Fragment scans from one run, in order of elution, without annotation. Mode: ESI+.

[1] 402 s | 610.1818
strong (>30%): 263.234 267.000 280.265 355.066 400.999
medium (5-30%): 73.049 109.106 214.255 221.080 245.223 279.238 281.062 281.268 296.259 298.268 307.157 313.168 317.246
weak (<5%): 95.088 125.095 137.132 165.162 217.195 324.292 557.292

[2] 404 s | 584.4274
strong (>30%): 316.226
medium (5-30%): 280.254 297.253
weak (<5%): 121.102 155.100 245.227 262.221 280.240 281.258 281.265 298.251 318.239

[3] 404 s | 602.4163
strong (>30%): 307.158 318.238 334.235
medium (5-30%): 89.060 291.170 305.226 332.229 334.218 584.400 585.422
weak (<5%): 45.039 171.171 290.264

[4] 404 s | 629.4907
strong (>30%): 318.238 334.221 334.238
medium (5-30%): 263.244 279.229 280.265 307.159 319.253 332.211
weak (<5%): 332.233

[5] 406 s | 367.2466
strong (>30%): 291.158 303.236
medium (5-30%): 81.072 91.056 117.070 307.155
weak (<5%): 69.047

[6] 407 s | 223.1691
strong (>30%): 124.050 223.166
medium (5-30%): 85.028 125.059 137.058 190.996 207.032
weak (<5%): 43.021 57.071 68.999 73.046 79.054 93.032 97.064 105.070 111.045 115.003 118.993 133.007 138.069 149.025 151.076 160.954 209.012

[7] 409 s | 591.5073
strong (>30%): 279.232 296.258
medium (5-30%): 294.244
weak (<5%): 81.070 95.086 109.103 111.082 121.102 123.116 135.118 147.115 149.134 151.151 156.102 161.133 165.130 173.133 177.134 195.172 209.145 209.154 243.211 251.239 261.222 277.211 278.244 280.266 320.260

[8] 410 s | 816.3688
strong (>30%): 816.370
medium (5-30%): 163.075 309.077 519.232 781.508
weak (<5%): 91.055 107.050 131.043 159.076 171.080 175.073 189.089 249.095 259.080 280.267 325.140 351.149 799.338

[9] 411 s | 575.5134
strong (>30%): 173.139 245.226 261.228 263.234 280.260
medium (5-30%): 67.054 69.076 81.072 85.063 95.084 128.103 139.111 163.148 189.165 243.216 278.246 296.242
weak (<5%): 135.115 177.167 179.173

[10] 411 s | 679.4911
strong (>30%): 318.222 320.260 382.226 633.491 661.457 679.497
medium (5-30%): 318.199 320.242 364.214 364.237 382.207 384.232 633.509
weak (<5%): 296.263 318.250 334.201 336.227

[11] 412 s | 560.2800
strong (>30%): 161.058 179.071 279.121 339.122
medium (5-30%): 133.066 147.043 151.038 172.053 177.052 178.065 187.073 195.067 215.069 263.239 265.142 280.259 281.266 307.079 307.098 318.220 320.261 409.166 441.187 507.335 525.353 542.409 543.258 543.498

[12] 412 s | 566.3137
strong (>30%): 145.065 147.081 163.072 280.266 281.173
medium (5-30%): 107.049 121.064 131.107 133.065 159.077 163.085 237.140 245.232 251.182 269.114 277.118 295.133 296.259 307.133 343.148
weak (<5%): 91.054 95.084 107.058 171.078

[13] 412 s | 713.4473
strong (>30%): 163.075 280.262 321.239 356.187 369.100 418.217 548.361 650.445 667.491 677.463 678.469 695.432 695.462 696.441 713.457
medium (5-30%): 86.101 105.075 181.139 280.288 296.253 297.258 318.221 322.218 353.191 415.244 420.185 650.409 677.421

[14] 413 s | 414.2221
strong (>30%): 263.130
medium (5-30%): 69.041 83.048 99.050 102.129 119.087 135.083 318.229
weak (<5%): 117.108

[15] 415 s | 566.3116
strong (>30%): 105.079 107.049 133.066 145.064 237.150 295.140 531.269 566.308
medium (5-30%): 119.088 121.060 147.081 161.057 163.072 189.088 265.118 269.107 325.143
weak (<5%): 121.070

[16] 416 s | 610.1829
strong (>30%): 266.996 280.263 296.258 355.066 610.184
medium (5-30%): 73.048 147.064 221.079 244.216 245.225 263.236 279.230 280.235 281.055 285.004 297.259 314.346 318.224 318.251 326.970 356.074 400.989
weak (<5%): 81.071 100.085 261.220 263.244 298.265 415.038

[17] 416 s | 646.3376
strong (>30%): 107.048 133.064 163.073 318.237 319.239 334.215 349.177 349.239 350.265 351.246
medium (5-30%): 117.093 135.079 147.076 181.086 257.124 263.230 279.235 280.267 281.244 290.271 320.250 320.273 334.249 349.216 351.185 351.216 351.289 440.318

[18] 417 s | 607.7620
strong (>30%): 83.050 243.122 279.231 296.254
medium (5-30%): 84.051 97.031 99.081 209.079 223.098 227.087 261.213 607.760
weak (<5%): 81.034

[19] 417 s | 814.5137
strong (>30%): 182.114 797.460 797.505
medium (5-30%): 200.127 399.238 423.162 798.493
weak (<5%): 797.539

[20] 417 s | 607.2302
strong (>30%): 83.048 101.058 191.073 209.084 223.098 224.097 293.145 294.139 295.159 318.236 328.143 336.087 510.318
medium (5-30%): 162.065 177.051 194.084 205.052 210.085 227.104 249.039 319.258 320.261 327.163 354.138 424.179 425.115 507.177 507.198

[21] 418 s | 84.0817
strong (>30%): 41.040 42.036
medium (5-30%): 43.058
weak (<5%): 57.936 68.048

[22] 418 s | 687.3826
strong (>30%): 687.378
medium (5-30%): 279.235 280.267 296.262 390.223 409.205 435.329 483.185
weak (<5%): 95.088 187.144 199.149 201.164 263.226 297.252 316.201

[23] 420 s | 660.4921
strong (>30%): 318.209 318.241 319.219 320.257 363.244 364.232 365.136 365.239 365.284 382.219 382.237 643.462
medium (5-30%): 89.058 133.072 133.083 163.079 185.188 271.132 296.257 307.127 313.185 334.226 362.267 363.281 364.281 390.236 625.309 643.423

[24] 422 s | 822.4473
strong (>30%): 296.262 323.129 425.198
medium (5-30%): 127.112 137.058 184.044 231.081 261.223 291.103 323.154 822.442
weak (<5%): 149.025 251.112

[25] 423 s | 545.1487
strong (>30%): 545.143
medium (5-30%): 137.058 161.061 162.063 260.075 291.099 292.104 323.125 324.135 396.129 398.193 425.203 426.196 479.219 488.159 489.166 499.146 500.170 516.146 517.159 528.146
weak (<5%): 138.060 259.079 293.115 394.162 472.149 489.148 527.128

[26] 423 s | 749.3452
strong (>30%): 69.035 155.069 241.106 689.287 749.338
medium (5-30%): 156.078 177.108 259.117 277.136 327.142 345.155 413.175 517.194 517.222 741.338
weak (<5%): 173.081 318.244

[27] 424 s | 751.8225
strong (>30%): 69.036 155.069 281.109 337.101 367.137 383.096 469.133 574.171
medium (5-30%): 175.092 195.061 242.104 539.218

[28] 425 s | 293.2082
strong (>30%): 293.210
medium (5-30%): 79.056 95.049 107.053 107.084
weak (<5%): 101.061

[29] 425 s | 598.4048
strong (>30%): 320.253
medium (5-30%): 163.078 193.088 281.265 282.272 282.286 283.276 301.280
weak (<5%): 131.053 133.066 161.067 179.181 246.233 263.253 264.236 264.262 265.244 280.263 282.258 301.135 301.144 301.182 303.268 318.238 381.210 393.149 393.175 511.294

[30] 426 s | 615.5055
strong (>30%): 318.240
medium (5-30%): 319.244 320.256
weak (<5%): 318.293

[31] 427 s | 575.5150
strong (>30%): 193.085 279.231 296.258
medium (5-30%): 141.128 161.058 163.073 179.072 199.077 245.235 261.224 280.258 291.105 318.237 323.128 393.167 457.224
weak (<5%): 105.072 109.099 121.098 133.066 183.138 219.208 251.234 263.242 393.180 425.185 425.202 425.212

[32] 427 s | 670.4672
strong (>30%): 280.263
medium (5-30%): 135.116 163.077 193.084 245.225 263.236 335.212 372.192 373.209 632.467 634.454 652.445 670.463
weak (<5%): 69.074 81.069 109.100 123.117 128.106 133.059 133.069 133.101 139.113 165.166 179.180 281.266 319.208 334.202 373.182

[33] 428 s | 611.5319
strong (>30%): 280.264 296.259 297.260
medium (5-30%): 135.114 141.130 142.121 245.226 263.229 263.241 264.244 279.227 280.237 281.243 281.259 281.272 298.267 299.277 314.292 318.244
weak (<5%): 81.068 95.084 109.103 127.111 165.170 170.149 172.120 179.178 315.224

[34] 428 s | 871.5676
strong (>30%): 296.259
medium (5-30%): 161.059 193.085 279.231 323.127 425.197 457.216 576.322
weak (<5%): 163.080 179.070 261.222 278.246 291.102 301.137 393.156 527.257 527.285

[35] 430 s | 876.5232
strong (>30%): 318.238 581.265
medium (5-30%): 193.086
weak (<5%): 133.065 161.060 163.075 185.056 285.115 581.406 876.514

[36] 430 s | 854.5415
strong (>30%): 296.255
medium (5-30%): 170.117 193.082 279.222 279.236 295.157 323.130 457.209 557.255 558.255 559.303 559.340
weak (<5%): 161.060 163.077 369.268 783.491

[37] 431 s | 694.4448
strong (>30%): 145.098 243.163 261.219 319.235 334.196 335.252 353.262 353.281 397.202 497.306 497.369 581.354 617.429 694.439
medium (5-30%): 67.054 97.063 109.104 111.118 125.096 135.115 279.235 291.213 296.260 322.124 395.196 419.335 515.308 617.393

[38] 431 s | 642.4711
strong (>30%): 318.239
medium (5-30%): 280.252 297.248 318.217 571.397 589.297
weak (<5%): 277.215

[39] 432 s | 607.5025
strong (>30%): 295.230 296.255
medium (5-30%): 97.100 109.101 128.103 179.140 278.233 279.230
weak (<5%): 113.093 163.147 186.146 261.221

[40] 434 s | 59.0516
strong (>30%): 43.021
medium (5-30%): 41.046 42.015 53.009
weak (<5%): 41.040 44.026 44.032 54.012 59.053

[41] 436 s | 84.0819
strong (>30%): 41.043 42.037
medium (5-30%): 41.910 43.058 57.937 68.054
weak (<5%): 54.013

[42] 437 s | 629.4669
strong (>30%): 280.261 331.345 334.215 334.237 609.335
medium (5-30%): 296.251 296.263 318.238 330.331 332.341 333.184 334.193 609.297 609.363
weak (<5%): 243.209 264.236 281.258 318.261 331.173

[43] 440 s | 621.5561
strong (>30%): 296.255 308.297 324.291
medium (5-30%): 69.071 81.072 109.105 243.206 261.227 279.232 307.268 327.229
weak (<5%): 85.104 107.084

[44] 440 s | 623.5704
strong (>30%): 263.234 273.266 280.261 291.266 296.255 298.278 308.294 308.309 310.318
medium (5-30%): 77.040 97.101 109.101 133.098 161.137 198.184 245.223 247.244 279.233 281.244 294.243 299.281 326.298 328.317
weak (<5%): 81.073 107.084 135.111 193.154

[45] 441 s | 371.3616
strong (>30%): 73.049 74.098 250.965 267.001 355.072
medium (5-30%): 45.017 46.068 69.072 80.059 95.091 107.082 121.100 133.015 178.962 281.051 281.064 291.260
weak (<5%): 57.073 77.036 93.068 95.084 119.098 248.995 335.293

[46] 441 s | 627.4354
strong (>30%): 280.263 298.275 330.300 330.328
medium (5-30%): 74.063 95.088 97.068 129.095 133.070 198.182 245.224 263.238 265.125 318.242 330.165 330.178
weak (<5%): 105.070 109.102 163.079 214.173

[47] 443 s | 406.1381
strong (>30%): 207.033 223.064 281.049
medium (5-30%): 149.045 191.000 225.051 248.988 265.020 267.002 297.081 297.095 355.070
weak (<5%): 73.047 80.051 133.014 167.058 242.116 265.033 266.987 371.095

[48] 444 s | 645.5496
strong (>30%): 320.256 348.288
medium (5-30%): 347.337
weak (<5%): 85.104 285.246 347.213

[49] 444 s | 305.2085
strong (>30%): 91.055 213.241 305.207
medium (5-30%): 93.069 147.112

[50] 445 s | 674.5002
strong (>30%): 657.482 674.491
medium (5-30%): 89.062 133.090 177.118 348.291 377.286
weak (<5%): 177.110

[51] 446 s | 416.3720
strong (>30%): 416.370
medium (5-30%): 88.078 324.323 368.354
weak (<5%): 60.085 69.073 95.085 133.097 324.309 324.339 368.340

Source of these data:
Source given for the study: unidentified soil organisms
Mass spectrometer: TripleTOF 5600
Method: positive mode, TripleTOF 5600
Material: soil
Title: Nitrogen deposition soil samples
Repository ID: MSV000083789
